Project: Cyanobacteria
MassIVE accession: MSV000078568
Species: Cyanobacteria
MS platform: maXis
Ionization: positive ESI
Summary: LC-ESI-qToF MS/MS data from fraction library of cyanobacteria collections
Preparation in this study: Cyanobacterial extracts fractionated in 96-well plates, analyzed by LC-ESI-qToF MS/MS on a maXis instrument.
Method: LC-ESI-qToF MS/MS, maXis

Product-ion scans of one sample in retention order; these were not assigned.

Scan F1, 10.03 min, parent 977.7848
strong (>30%): 910.6494 909.6439
medium (5-30%): 974.6083 973.5911 912.6546 911.6552 802.4739
weak (<5%): 975.6111 973.6152 517.4006 405.2362 226.9513

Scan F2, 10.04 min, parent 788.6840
strong (>30%): 786.6038 786.5435 701.4913 463.3025 445.2613 313.2735 184.0707
medium (5-30%): 785.5403 564.3864 542.4124 464.3102 309.2422 240.2428 132.1039

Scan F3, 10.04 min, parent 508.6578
strong (>30%): 506.5726 494.3186 468.3510 463.3820 374.9343 295.1742 258.2686 256.3152 226.9513 166.0873 137.0597 133.0845 110.0505 105.0693

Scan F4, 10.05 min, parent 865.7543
strong (>30%): 863.4133 768.3627 767.3588 583.2534
medium (5-30%): 863.6035 863.5554 861.6566 851.4574 769.3617 655.2677 459.0568 387.0303 270.9853 252.9759

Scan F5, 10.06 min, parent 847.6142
strong (>30%): 829.4701 814.4846 813.4781 781.5065 651.3707 588.4676 587.4650
medium (5-30%): 830.4688 815.4816 803.4840 782.5047 652.3799 583.2584 349.2347

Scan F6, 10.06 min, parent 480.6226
strong (>30%): 477.3634 466.4927 445.3041 444.8044 443.2307 441.2932 441.2431 422.2096 301.8297 287.0672 275.2007 223.0475 178.0954 101.0597

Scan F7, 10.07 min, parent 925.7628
strong (>30%): 923.0142 922.0081
medium (5-30%): 924.0208 923.5328 922.6217 770.8603 683.3758 513.3714 459.2793 303.2418 292.2314 229.1660 146.9844 137.0621

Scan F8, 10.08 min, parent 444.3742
strong (>30%): 442.4373 441.8452 437.2356 434.3114 433.3167 428.5048 318.6864 307.1797 306.9014 239.2386 221.1349 196.0829 174.9390 89.0627

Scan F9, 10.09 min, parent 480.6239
strong (>30%): 444.8028 444.3037
medium (5-30%): 478.4508 477.3940 461.3499 444.8785 364.3419 359.0063 326.2254 270.3065 256.2995 256.2740 161.1145 130.1195

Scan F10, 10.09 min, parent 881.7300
strong (>30%): 879.6194 878.6648 766.6400 697.5305 637.2404 609.5402 588.4690 554.8517 511.0658 494.5666 427.2494 404.2236 184.0754 80.9704

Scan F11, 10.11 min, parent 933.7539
strong (>30%): 866.6241 865.6242
medium (5-30%): 892.4653 891.4487 869.4664 867.6246 851.4443 768.3636 767.3599 763.5069 614.2346 583.2501 345.0220 328.1255

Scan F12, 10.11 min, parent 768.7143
strong (>30%): 766.5773 766.5129 765.5073 764.5626 764.4987 750.5800 749.5748 748.5693 732.5885 475.3810 474.3798 236.1494
medium (5-30%): 686.5059 680.5076
